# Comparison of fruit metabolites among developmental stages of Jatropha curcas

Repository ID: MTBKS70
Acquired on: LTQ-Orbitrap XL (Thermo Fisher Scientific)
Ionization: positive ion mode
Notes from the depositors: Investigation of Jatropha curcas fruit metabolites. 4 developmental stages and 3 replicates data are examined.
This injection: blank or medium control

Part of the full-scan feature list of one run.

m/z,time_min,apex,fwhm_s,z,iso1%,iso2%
298.082,41.46,2.6e4,11,-,-,-
299.079,41.46,1.9e4,11,-,-,-
224.063,41.49,1.9e4,13,-,-,-
835.912,41.49,1.5e4,32,-,-,-
574.365,41.52,1.6e4,41,-,-,-
770.570,41.52,1.6e4,11,-,-,-
1080.218,41.55,2.0e4,6,-,-,-
306.264,41.55,1.5e4,13,-,-,-
488.301,41.61,2.6e4,37,-,-,-
518.339,41.61,2.4e4,47,-,-,-
741.527,41.61,1.7e4,71,-,-,-
535.271,41.64,6.7e4,7,-,-,-
235.196,41.64,1.5e4,32,-,-,-
293.211,41.64,1.5e4,21,-,-,-
281.081,41.67,3.6e4,17,-,-,-
1080.887,41.70,2.9e4,28,-,-,-
125.986,41.70,2.4e4,47,-,-,-
546.371,41.70,2.2e4,32,-,-,-
328.275,41.70,2.2e4,60,-,-,-
199.147,41.70,1.7e4,69,-,-,-
487.297,41.74,6.9e4,37,-,-,-
116.053,41.74,1.5e4,17,-,-,-
1095.571,41.74,1.5e4,36,-,-,-
504.324,41.77,5.2e4,32,1,32,-
235.163,41.77,1.7e4,32,-,-,-
588.381,41.80,3.0e4,15,1,31,-
307.989,41.80,2.5e4,13,-,-,-
130.159,41.80,2.3e4,224,-,-,-
577.329,41.80,1.7e4,28,-,-,-
188.733,41.80,1.4e4,248,-,-,-
415.699,41.83,3.3e4,9,-,-,-
171.100,41.83,1.4e4,26,-,-,-
235.192,41.86,3.3e4,21,-,-,-
235.166,41.86,2.5e4,30,-,-,-
573.471,41.89,1.4e4,28,-,-,-
354.285,41.89,1.4e4,13,-,-,-
397.217,41.95,3.4e4,22,-,-,-
378.023,41.95,2.0e4,65,-,-,-
609.258,41.95,1.5e4,36,-,-,-
1114.552,41.98,1.6e4,24,-,-,-
381.243,42.02,5.1e4,65,-,-,-
376.288,42.05,1.9e4,43,-,-,-
419.194,42.08,1.4e4,15,-,-,-
577.716,42.08,1.4e4,11,-,-,-
236.188,42.11,1.5e4,80,-,-,-
810.448,42.14,1.4e4,125,-,-,-
547.936,42.17,2.0e4,19,3,78,-
535.604,42.23,2.9e4,17,-,-,-
376.027,42.23,2.0e4,73,-,-,-
1147.758,42.23,1.6e4,43,-,-,-
810.387,42.26,2.8e4,11,2,66,-
376.029,42.26,2.7e4,32,-,-,-
378.026,42.26,2.6e4,26,-,-,-
376.049,42.26,2.1e4,82,-,-,-
235.162,42.30,1.6e4,47,-,-,-
378.046,42.33,2.6e4,15,-,-,-
502.314,42.42,3.5e4,39,1,27,-
1052.556,42.42,2.0e4,30,-,-,-
409.342,42.42,1.9e4,9,-,-,-
449.266,42.45,3.4e4,32,1,27,-
523.243,42.48,3.5e4,34,1,29,-
1053.558,42.52,1.7e4,37,-,-,-
378.045,42.55,3.7e4,62,-,-,-
546.947,42.55,2.1e4,38,-,-,-
657.266,42.61,1.5e4,80,-,-,-
1053.057,42.67,2.1e4,30,-,-,-
562.270,42.67,1.6e4,19,-,-,-
235.175,42.70,7.2e4,28,-,-,-
1081.554,42.70,1.6e4,51,-,-,-
236.189,42.70,1.5e4,28,-,-,-
827.412,42.73,1.5e4,7,-,-,-
279.159,42.76,3.6e4,15,-,-,-
102.093,42.76,2.4e4,36,-,-,-
609.302,42.79,1.4e4,110,-,-,-
577.590,42.79,1.4e4,17,-,-,-
547.935,42.86,1.9e4,28,-,-,-
740.523,42.89,3.0e4,89,-,-,-
546.947,42.98,2.6e4,71,-,-,-
376.027,42.98,2.1e4,41,-,-,-
378.023,42.98,2.1e4,43,-,-,-
810.376,43.01,1.7e4,24,-,-,-
219.196,43.01,1.5e4,15,-,-,-
376.027,43.04,2.0e4,39,-,-,-
235.192,43.07,2.7e4,15,-,-,-
415.699,43.10,2.5e4,11,-,-,-
551.276,43.10,2.1e4,35,-,-,-
378.044,43.17,3.8e4,33,-,-,-
112.018,43.17,1.8e4,22,-,-,-
279.232,43.23,1.5e4,74,-,-,-
574.491,43.26,3.3e4,518,-,-,-
411.203,43.26,2.3e4,33,-,-,-
756.554,43.26,1.7e4,301,-,-,-
561.936,43.26,1.5e4,13,-,-,-
378.024,43.29,2.2e4,58,-,-,-
376.029,43.29,2.0e4,37,-,-,-
810.948,43.29,1.5e4,39,-,-,-
393.240,43.32,5.4e4,48,-,-,-
336.301,43.35,1.8e4,39,-,-,-
820.417,43.35,1.4e4,50,-,-,-
751.549,43.38,3.5e4,167,-,-,-
1081.221,43.38,2.8e4,21,-,-,-
309.987,43.38,2.1e4,30,-,-,-
235.199,43.38,1.4e4,37,-,-,-
541.949,43.41,4.9e4,22,-,-,-
415.699,43.41,2.3e4,13,-,-,-
829.391,43.41,2.2e4,34,-,-,-
562.336,43.41,1.4e4,45,-,-,-
556.607,43.44,3.9e4,50,-,-,-
625.576,43.48,1.7e4,13,-,-,-
810.377,43.48,1.4e4,15,-,-,-
609.301,43.60,1.5e4,43,-,-,-
1360.761,43.66,2.2e4,47,-,-,-
199.147,43.69,1.8e4,95,-,-,-
354.319,43.73,2.2e4,43,-,-,-
551.276,43.76,2.0e4,11,-,-,-
535.939,43.76,1.9e4,35,-,-,-
535.271,43.82,5.3e4,11,-,-,-
535.605,43.85,2.5e4,30,-,-,-
577.518,43.85,1.5e4,69,-,-,-
580.538,43.88,1.8e4,184,-,-,-
307.991,43.88,1.8e4,15,-,-,-
235.169,43.97,4.1e4,15,-,-,-
822.409,43.97,3.1e4,52,-,-,-
366.373,43.97,1.6e4,50,-,-,-
236.189,43.97,1.4e4,52,-,-,-
835.410,44.00,2.9e4,28,-,-,-
769.579,44.04,1.4e4,358,-,-,-
378.045,44.07,3.7e4,41,-,-,-
415.699,44.07,2.7e4,13,-,-,-
376.028,44.07,2.1e4,46,-,-,-
378.026,44.07,2.1e4,7,-,-,-
810.889,44.07,1.9e4,30,-,-,-
609.263,44.07,1.9e4,117,-,-,-
327.078,44.13,7.6e4,13,1,15,-
752.552,44.13,1.8e4,73,-,-,-
235.191,44.16,4.2e4,48,-,-,-
539.940,44.25,1.5e4,20,-,-,-
309.987,44.28,2.0e4,15,-,-,-
299.034,44.31,1.7e4,18,-,-,-
378.025,44.34,2.0e4,76,-,-,-
200.201,44.38,2.6e4,15,-,-,-
235.196,44.41,2.0e4,54,-,-,-
204.138,44.47,2.2e4,15,-,-,-
307.992,44.47,2.1e4,11,-,-,-
445.340,44.47,1.8e4,20,-,-,-
173.132,44.50,2.3e4,39,-,-,-
423.358,44.50,2.1e4,17,-,-,-
579.535,44.53,3.9e4,408,-,-,-
297.058,44.53,3.0e4,19,-,-,-
307.990,44.59,2.2e4,28,-,-,-
408.308,44.62,2.1e4,56,1,34,-
267.172,44.62,2.1e4,17,-,-,-
609.301,44.72,1.5e4,52,-,-,-
424.282,44.75,1.8e4,56,-,-,-
236.178,44.84,7.0e4,670,-,-,-
541.949,44.84,4.2e4,128,-,-,-
376.028,44.84,2.5e4,35,-,-,-
378.024,44.84,2.3e4,32,-,-,-
810.378,44.84,1.9e4,43,2,86,-
609.257,44.84,1.6e4,28,-,-,-
378.044,44.87,4.1e4,76,-,-,-
1080.887,44.87,3.8e4,26,-,-,-
376.048,44.87,2.8e4,85,-,-,-
548.269,44.87,1.8e4,11,3,72,-
1114.553,44.87,1.8e4,20,-,-,-
235.163,44.90,1.6e4,28,-,-,-
411.454,44.90,1.6e4,67,-,-,-
575.503,44.93,2.8e4,356,-,-,-
774.601,44.93,2.5e4,271,-,-,-
812.617,44.93,2.4e4,163,-,-,-
748.521,44.93,1.7e4,39,-,-,-
577.315,44.93,1.6e4,19,-,-,-
199.147,44.93,1.6e4,102,-,-,-
235.170,44.96,4.6e4,54,-,-,-
1080.218,44.96,2.9e4,28,-,-,-
378.026,44.96,2.0e4,20,-,-,-
687.487,44.99,2.4e4,393,-,-,-
711.496,44.99,1.9e4,199,-,-,-
760.587,44.99,1.9e4,203,-,-,-
535.605,45.06,3.0e4,26,-,-,-
326.378,45.06,2.2e4,39,-,-,-
747.517,45.09,3.4e4,380,-,-,-
235.170,45.18,3.1e4,65,-,-,-
1115.556,45.18,1.5e4,17,-,-,-
547.935,45.21,1.8e4,54,-,-,-
810.450,45.24,1.8e4,26,-,-,-
309.988,45.24,1.8e4,11,-,-,-
1360.760,45.27,2.3e4,11,-,-,-
419.195,45.27,1.6e4,15,-,-,-
235.171,45.30,3.4e4,19,-,-,-
235.163,45.30,1.8e4,56,-,-,-
376.028,45.40,3.4e4,41,-,-,-
378.024,45.40,2.8e4,91,-,-,-
810.387,45.40,2.6e4,20,2,89,-
810.948,45.40,1.9e4,84,-,-,-
270.279,45.40,1.4e4,18,-,-,-
411.204,45.46,2.3e4,9,2,61,-
236.189,45.49,1.6e4,61,-,-,-
415.699,45.52,3.0e4,13,-,-,-
376.028,45.52,1.9e4,69,-,-,-
809.408,45.52,1.5e4,20,-,-,-
1362.265,45.52,1.5e4,43,-,-,-
104.107,45.55,4.6e4,13,-,-,-
378.046,45.55,3.8e4,28,-,-,-
359.371,45.55,2.5e4,69,-,-,-
788.608,45.55,2.5e4,327,-,-,-
235.176,45.58,6.7e4,19,-,-,-
328.275,45.64,2.7e4,208,-,-,-
1115.054,45.64,2.3e4,11,-,-,-
312.362,45.67,2.4e4,50,-,-,-
609.264,45.71,1.6e4,108,-,-,-
821.908,45.74,6.0e4,353,-,-,-
411.454,45.77,2.0e4,20,-,-,-
573.488,45.80,7.8e4,689,-,-,-
309.989,45.80,1.7e4,34,-,-,-
297.082,45.89,3.5e4,11,-,-,-
406.138,45.89,1.5e4,11,-,-,-
316.285,45.98,6.3e4,15,1,15,-
535.604,45.98,3.4e4,26,-,-,-
436.451,46.01,1.8e4,19,-,-,-
782.570,46.01,1.6e4,11,-,-,-
741.543,46.01,1.6e4,78,-,-,-
329.287,46.04,1.8e4,167,-,-,-
1361.763,46.08,2.4e4,45,-,-,-
411.203,46.11,1.6e4,33,2,57,-
365.136,46.11,1.4e4,32,-,-,-
253.086,46.36,7.8e4,19,1,20,-
546.947,46.36,2.0e4,43,-,-,-
1362.265,46.36,1.7e4,11,-,-,-
551.276,46.36,1.6e4,11,-,-,-
229.141,46.39,2.3e4,384,-,-,-
307.990,46.39,2.0e4,22,-,-,-
535.604,46.42,3.1e4,15,-,-,-
376.029,46.42,2.5e4,22,-,-,-
199.150,46.42,1.6e4,61,-,-,-
236.189,46.42,1.4e4,32,-,-,-
657.265,46.42,1.4e4,35,-,-,-
437.266,46.48,4.4e4,52,1,23,-
576.507,46.51,1.4e4,89,-,-,-
235.169,46.54,3.7e4,9,-,-,-
309.988,46.57,1.6e4,56,-,-,-
328.275,46.61,3.1e4,189,-,-,-
411.251,46.61,1.5e4,54,-,-,-
459.356,46.70,4.7e4,15,1,23,-
235.191,46.73,3.2e4,63,-,-,-
235.171,46.73,2.6e4,28,-,-,-
235.175,46.76,7.2e4,60,-,-,-
378.043,46.76,5.5e4,79,-,-,-
535.605,46.76,2.8e4,24,-,-,-
235.199,46.76,2.0e4,13,-,-,-
235.193,46.89,2.2e4,26,-,-,-
773.531,46.92,2.9e4,126,-,-,-
235.165,46.92,1.8e4,19,-,-,-
433.232,46.92,1.6e4,56,-,-,-
378.025,46.95,2.2e4,91,-,-,-
376.027,47.04,2.2e4,48,-,-,-
205.086,47.07,3.8e4,17,-,-,-
149.023,47.07,1.8e4,18,-,-,-
810.447,47.13,1.6e4,123,-,-,-
378.046,47.16,4.2e4,28,-,-,-
376.028,47.16,2.3e4,29,-,-,-
415.449,47.19,6.3e4,82,-,-,-
384.347,47.29,5.1e4,52,1,26,-
235.189,47.29,4.1e4,53,-,-,-
406.329,47.29,1.8e4,31,-,-,-
433.236,47.38,3.4e4,39,-,-,-
236.165,47.38,2.9e4,18,-,-,-
378.024,47.47,2.5e4,15,-,-,-
810.878,47.47,1.5e4,52,-,-,-
372.347,47.50,2.0e4,15,-,-,-
376.027,47.59,1.9e4,30,-,-,-
309.987,47.62,1.9e4,33,-,-,-
235.198,47.62,1.7e4,33,-,-,-
415.700,47.66,2.9e4,24,-,-,-
235.164,47.66,1.5e4,33,-,-,-
769.499,47.69,2.4e4,246,-,-,-
1361.263,47.75,3.0e4,114,-,-,-
546.947,47.75,1.8e4,68,-,-,-
236.189,47.78,1.7e4,24,-,-,-
535.940,47.78,1.7e4,16,-,-,-
235.176,47.84,7.2e4,9,-,-,-
1153.655,47.90,1.8e4,127,-,-,-
376.047,47.93,2.6e4,171,-,-,-
376.027,47.93,2.6e4,26,-,-,-
378.024,47.93,2.5e4,35,-,-,-
236.189,47.93,1.4e4,11,-,-,-
415.700,47.96,2.9e4,16,-,-,-
810.447,47.96,1.5e4,74,-,-,-
378.045,48.02,3.2e4,22,-,-,-
709.469,48.05,1.5e4,131,-,-,-
535.271,48.08,5.5e4,17,-,-,-
235.192,48.08,3.5e4,50,-,-,-
551.610,48.08,1.6e4,33,-,-,-
309.986,48.11,1.7e4,13,-,-,-
609.264,48.11,1.5e4,42,-,-,-
759.573,48.15,2.8e4,363,-,-,-
298.274,48.15,2.2e4,13,-,-,-
557.276,48.15,1.7e4,28,-,-,-
1080.219,48.24,2.9e4,26,1,85,-
704.514,48.24,2.8e4,218,-,-,-
810.388,48.24,1.4e4,17,1,56,-
272.258,48.33,3.0e4,28,-,-,-
235.201,48.33,1.7e4,53,-,-,-
376.027,48.36,2.4e4,44,-,-,-
378.024,48.36,2.2e4,48,-,-,-
1115.556,48.36,1.8e4,28,-,-,-
764.544,48.39,4.6e4,252,-,-,-
235.192,48.39,3.6e4,45,-,-,-
768.575,48.39,3.5e4,503,-,-,-
1253.533,48.39,2.6e4,317,-,-,-
1152.652,48.39,1.6e4,37,-,-,-
307.990,48.42,2.2e4,9,-,-,-
723.437,48.58,5.8e4,313,-,-,-
307.992,48.58,1.9e4,50,-,-,-
541.949,48.61,3.5e4,32,-,-,-
1360.761,48.61,2.0e4,13,-,-,-
551.276,48.61,1.6e4,17,-,-,-
235.170,48.64,3.4e4,54,-,-,-
376.049,48.64,3.0e4,61,-,-,-
236.189,48.64,1.4e4,42,-,-,-
235.175,48.67,8.1e4,43,-,-,-
737.510,48.67,7.1e4,317,1,46,12
413.266,48.67,2.1e4,43,-,-,-
371.316,48.67,2.0e4,72,-,-,-
758.570,48.70,5.3e4,488,-,-,-
411.454,48.70,2.4e4,28,-,-,-
1254.536,48.70,2.1e4,226,-,-,-
734.561,48.70,1.5e4,135,-,-,-
403.233,48.70,1.5e4,11,-,-,-
810.383,48.73,1.6e4,55,-,-,-
378.027,48.76,2.3e4,22,-,-,-
733.558,48.98,5.7e4,347,-,-,-
1080.553,48.98,3.9e4,161,-,-,-
728.523,48.98,2.0e4,220,-,-,-
1115.054,49.01,2.1e4,113,-,-,-
1065.637,49.01,1.9e4,48,-,-,-
635.297,49.07,2.1e4,18,-,-,-
1293.756,49.07,1.8e4,140,-,-,-
378.023,49.10,2.3e4,20,-,-,-
376.027,49.16,2.6e4,39,-,-,-
609.258,49.16,1.4e4,50,-,-,-
235.164,49.22,1.6e4,28,-,-,-
723.477,49.25,1.7e4,26,1,36,-
309.989,49.25,1.5e4,26,-,-,-
561.936,49.25,1.4e4,68,-,-,-
753.484,49.28,2.9e4,256,1,48,-
724.440,49.28,2.7e4,307,-,-,-
415.699,49.32,2.6e4,39,-,-,-
765.548,49.32,2.3e4,209,-,-,-
1153.155,49.32,2.1e4,55,-,-,-
172.956,49.32,1.6e4,152,-,-,-
235.175,49.38,7.2e4,20,-,-,-
378.046,49.41,3.7e4,31,-,-,-
376.049,49.41,2.7e4,87,-,-,-
307.989,49.44,1.8e4,33,-,-,-
609.263,49.44,1.6e4,11,-,-,-
235.195,49.50,1.8e4,57,-,-,-
445.120,49.53,5.8e4,13,-,-,-
464.130,49.53,5.5e4,11,-,-,-
371.102,49.53,2.2e4,9,-,-,-
447.117,49.53,1.6e4,11,-,-,-
167.056,49.53,1.5e4,9,-,-,-
501.087,49.53,1.4e4,9,-,-,-
432.238,49.65,5.7e4,381,-,-,-
378.023,49.72,2.2e4,17,-,-,-
411.454,49.75,1.9e4,11,-,-,-
235.192,49.78,3.5e4,67,-,-,-
235.169,49.78,3.3e4,24,-,-,-
1044.840,49.84,2.2e4,144,-,-,-
688.521,49.84,1.5e4,13,-,-,-
716.520,49.84,1.4e4,114,-,-,-
235.188,49.90,3.8e4,13,-,-,-
546.947,49.90,1.8e4,13,-,-,-
376.027,49.93,2.7e4,37,-,-,-
644.495,49.99,1.7e4,13,-,-,-
228.232,50.06,7.6e4,20,1,15,-
307.993,50.09,1.7e4,11,-,-,-
235.169,50.12,3.4e4,59,-,-,-
376.046,50.12,2.9e4,54,-,-,-
390.284,50.12,2.0e4,64,2,48,-
411.455,50.12,1.7e4,15,-,-,-
600.469,50.15,2.4e4,13,-,-,-
730.539,50.15,2.1e4,121,-,-,-
810.387,50.15,1.4e4,61,-,-,-
433.241,50.21,1.8e4,142,-,-,-
1045.843,50.21,1.7e4,118,-,-,-
556.442,50.30,2.5e4,15,-,-,-
345.282,50.34,2.9e4,351,-,-,-
1027.814,50.34,2.6e4,144,-,-,-
381.112,50.34,2.2e4,15,-,-,-
1310.053,50.40,1.7e4,146,-,-,-
997.766,50.43,4.4e4,191,1,68,-
1122.646,50.43,3.8e4,139,-,-,-
1015.796,50.43,3.4e4,113,-,-,-
391.252,50.43,2.9e4,26,-,-,-
328.285,50.43,2.8e4,36,-,-,-
376.030,50.43,2.0e4,13,-,-,-
1066.641,50.43,1.4e4,99,-,-,-
512.416,50.46,2.8e4,15,1,37,-
104.107,50.49,3.7e4,93,-,-,-
